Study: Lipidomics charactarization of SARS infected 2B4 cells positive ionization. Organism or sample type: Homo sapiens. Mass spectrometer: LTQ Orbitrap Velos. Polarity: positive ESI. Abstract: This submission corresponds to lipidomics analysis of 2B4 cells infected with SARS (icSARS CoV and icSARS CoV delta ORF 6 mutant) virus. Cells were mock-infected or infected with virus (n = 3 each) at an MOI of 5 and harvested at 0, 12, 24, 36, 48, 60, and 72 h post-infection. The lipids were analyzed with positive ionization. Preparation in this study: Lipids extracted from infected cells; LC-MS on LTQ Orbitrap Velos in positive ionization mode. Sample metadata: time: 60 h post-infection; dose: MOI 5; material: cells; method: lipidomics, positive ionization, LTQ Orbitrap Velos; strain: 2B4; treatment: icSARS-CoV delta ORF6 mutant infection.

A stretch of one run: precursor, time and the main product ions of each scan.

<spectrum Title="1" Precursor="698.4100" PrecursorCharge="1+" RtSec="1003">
<mz>153.012 247.205 121.065 151.015 291.231 165.091 147.080 149.096 152.019 133.085 109.023 197.038 163.111 248.208</mz>
<i>100 31 24 22 20 13 12 6 5 4 4 4 3 3</i>
</spectrum>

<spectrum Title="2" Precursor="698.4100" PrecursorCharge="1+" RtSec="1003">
<mz>681.364 291.153 555.224 285.005 335.190 152.925 329.055 247.225 241.005 373.115 196.966 680.531 292.158 209.016</mz>
<i>100 59 52 48 31 29 18 13 10 8 8 8 7 7</i>
</spectrum>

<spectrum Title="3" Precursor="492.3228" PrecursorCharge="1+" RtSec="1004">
<mz>436.232 380.169 386.310 422.293 340.208 363.171 418.222 324.103 304.231 379.166 281.150 251.101 387.836 149.097</mz>
<i>100 94 70 67 54 34 34 32 26 24 20 19 19 19</i>
</spectrum>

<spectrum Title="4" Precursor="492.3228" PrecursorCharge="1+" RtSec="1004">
<mz>475.318 436.230 474.339 422.311 483.747 421.301 492.318 435.274 456.290 419.275 457.289 484.409 446.315 432.310</mz>
<i>100 24 14 8 8 8 5 5 3 3 3 2 2 2</i>
</spectrum>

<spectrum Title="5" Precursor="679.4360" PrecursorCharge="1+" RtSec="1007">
<mz>133.086 528.389 291.232 219.137 117.091 440.336 90.019 131.070 177.112 205.122 175.111 263.164 161.096 233.154</mz>
<i>100 71 45 44 42 37 34 34 29 28 28 27 25 23</i>
</spectrum>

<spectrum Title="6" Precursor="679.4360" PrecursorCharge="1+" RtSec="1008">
<mz>528.390 296.169 440.331 471.310 515.337 588.437 340.223 427.249 616.424 239.112 384.250 545.364 396.300 662.440</mz>
<i>100 59 58 41 40 39 34 33 26 24 24 24 21 21</i>
</spectrum>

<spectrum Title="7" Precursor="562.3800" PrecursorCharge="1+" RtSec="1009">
<mz>103.039 104.042 121.065 105.043 122.068 247.205 248.209 165.091 292.235 293.238 249.212 166.094 291.232 147.080</mz>
<i>100 22 14 12 8 7 7 7 5 4 4 4 4 4</i>
</spectrum>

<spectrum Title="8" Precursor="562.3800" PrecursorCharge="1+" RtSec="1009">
<mz>545.391 419.216 418.209 293.219 292.214 235.064 291.206 236.098 544.326 417.235 237.109 337.242 165.036 336.247</mz>
<i>100 53 31 12 11 10 8 8 6 6 6 6 5 5</i>
</spectrum>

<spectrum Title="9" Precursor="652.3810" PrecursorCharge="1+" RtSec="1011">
<mz>509.187 635.333 283.020 291.161 150.920 335.182 183.999 327.047 259.080 209.006 634.532 247.126 238.970 194.959</mz>
<i>100 76 47 46 38 33 20 19 17 15 13 11 11 9</i>
</spectrum>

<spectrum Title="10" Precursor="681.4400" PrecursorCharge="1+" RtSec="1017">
<mz>530.413 442.407 590.541 297.172 663.417 473.363 296.163 517.376 664.417 618.415 298.149 441.406 574.427 385.333</mz>
<i>100 46 46 43 42 39 32 32 31 30 27 26 26 23</i>
</spectrum>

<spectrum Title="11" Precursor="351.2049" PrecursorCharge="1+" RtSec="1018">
<mz>351.205 315.229 281.128 269.127 245.151 233.151 333.219 334.282 236.209</mz>
<i>100 38 12 3 2 2 1 1 1</i>
</spectrum>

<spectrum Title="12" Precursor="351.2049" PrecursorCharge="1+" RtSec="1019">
<mz>315.209 333.228 281.094 334.254 295.088 323.179 305.213 309.224 316.295 307.190 253.215 332.313 235.164 236.240</mz>
<i>100 78 41 27 17 6 5 4 4 4 4 3 3 3</i>
</spectrum>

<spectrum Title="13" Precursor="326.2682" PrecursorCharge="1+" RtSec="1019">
<mz>270.120 269.117 269.080 270.085 308.209 135.080 307.206 214.144 136.084 214.058 241.216 213.054 311.157 311.942</mz>
<i>100 49 12 7 6 5 5 4 4 3 3 3 2 2</i>
</spectrum>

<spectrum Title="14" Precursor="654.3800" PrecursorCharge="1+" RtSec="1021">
<mz>153.013 151.016 233.153 291.231 247.205 165.091 121.065 152.019 292.235 147.080 234.157 248.209 209.117 133.086</mz>
<i>100 56 39 34 27 22 22 11 11 10 10 8 7 7</i>
</spectrum>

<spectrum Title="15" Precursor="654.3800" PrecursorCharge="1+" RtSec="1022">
<mz>511.225 637.355 636.396 291.203 510.241 597.353 285.065 335.220 152.954 598.369 150.962 283.049 233.107 292.196</mz>
<i>100 88 71 65 54 53 46 45 35 31 29 28 27 26</i>
</spectrum>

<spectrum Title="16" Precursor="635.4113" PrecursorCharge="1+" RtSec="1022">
<mz>133.086 484.363 205.122 303.229 161.096 249.148 291.231 131.070 117.091 177.112 487.290 293.174 219.137 267.159</mz>
<i>100 60 58 51 43 39 33 30 28 28 28 27 26 23</i>
</spectrum>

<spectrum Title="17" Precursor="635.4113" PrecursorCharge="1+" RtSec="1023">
<mz>484.332 471.315 618.418 296.161 340.196 617.417 441.321 544.369 427.259 559.404 396.303 487.294 572.394 252.142</mz>
<i>100 67 65 49 44 42 37 33 32 28 28 27 26 20</i>
</spectrum>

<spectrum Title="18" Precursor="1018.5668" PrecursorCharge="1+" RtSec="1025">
<mz>777.436 833.452 549.392 493.339 1001.561 1018.557 1000.529 265.135 972.570 721.002 962.688 645.479 741.594 904.582</mz>
<i>100 69 54 47 32 18 13 10 8 6 6 6 5 5</i>
</spectrum>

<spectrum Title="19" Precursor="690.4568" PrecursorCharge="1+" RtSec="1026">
<mz>184.073 133.086 305.247 596.933 261.219 101.060 131.069 594.933 121.064 147.079 637.690 297.218 283.198 563.280</mz>
<i>100 15 12 10 9 6 5 5 5 4 4 4 4 3</i>
</spectrum>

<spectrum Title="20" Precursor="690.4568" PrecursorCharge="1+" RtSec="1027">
<mz>672.327 673.371 587.471 184.015 655.430 617.406 505.343 549.393 654.378 305.261 543.449 561.379 592.560 634.332</mz>
<i>100 71 57 41 22 21 21 20 19 17 14 14 13 13</i>
</spectrum>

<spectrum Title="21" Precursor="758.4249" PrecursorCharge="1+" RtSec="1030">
<mz>741.277 493.255 183.984 339.943 573.332 289.108 758.420 529.445 617.545 643.369 742.218 503.074 685.444 723.535</mz>
<i>100 85 23 10 10 5 4 3 2 2 2 2 2 2</i>
</spectrum>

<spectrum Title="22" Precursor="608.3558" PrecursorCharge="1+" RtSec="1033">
<mz>465.179 591.320 283.047 291.196 150.940 335.212 165.028 552.346 209.036 327.082 253.047 239.003 590.313 194.961</mz>
<i>100 41 28 24 20 10 10 9 9 7 6 5 4 4</i>
</spectrum>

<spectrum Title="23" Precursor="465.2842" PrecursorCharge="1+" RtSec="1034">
<mz>437.279 447.292 353.307 391.302 419.246 409.201 448.237 429.381 363.298 383.288 237.128 395.214 255.179 193.122</mz>
<i>100 36 13 11 11 10 8 6 6 6 6 6 4 4</i>
</spectrum>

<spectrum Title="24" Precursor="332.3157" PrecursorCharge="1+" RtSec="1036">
<mz>122.041 284.269 314.277 74.093 118.115 296.342 270.255 288.287</mz>
<i>100 59 41 6 3 3 1 1</i>
</spectrum>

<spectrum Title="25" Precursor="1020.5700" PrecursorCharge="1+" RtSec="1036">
<mz>779.418 835.495 778.419 1003.551 494.260 834.508 550.359 493.321 495.263 551.422 549.402 777.403 1002.740 833.557</mz>
<i>100 72 43 35 30 30 27 22 18 18 14 9 7 7</i>
</spectrum>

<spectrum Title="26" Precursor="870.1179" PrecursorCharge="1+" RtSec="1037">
<mz>496.068 853.087 339.966 514.074 468.038</mz>
<i>100 16 16 9 1</i>
</spectrum>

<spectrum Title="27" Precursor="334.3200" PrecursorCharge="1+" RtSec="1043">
<mz>285.268 315.298 122.052 123.042 284.285 286.255 316.283 297.268 74.089</mz>
<i>100 58 42 14 7 6 4 4 3</i>
</spectrum>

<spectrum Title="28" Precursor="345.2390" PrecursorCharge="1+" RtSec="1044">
<mz>245.114 327.208 313.209 289.122 315.221 233.071 326.249 309.235 328.176 317.231 299.270 285.241 261.165 246.048</mz>
<i>100 60 29 19 16 10 8 4 4 3 3 3 2 2</i>
</spectrum>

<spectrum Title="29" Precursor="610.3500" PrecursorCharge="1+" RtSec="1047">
<mz>153.012 291.231 165.091 121.065 247.205 151.015 197.038 147.080 209.117 152.019 133.086 109.023 153.047 285.090</mz>
<i>100 26 24 21 20 16 7 6 6 5 4 4 3 3</i>
</spectrum>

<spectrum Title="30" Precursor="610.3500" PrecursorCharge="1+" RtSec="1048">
<mz>467.182 593.359 285.057 291.199 152.949 335.214 466.212 165.028 209.056 592.466 253.067 329.089 355.150 241.065</mz>
<i>100 48 27 24 22 12 10 8 7 6 6 6 5 4</i>
</spectrum>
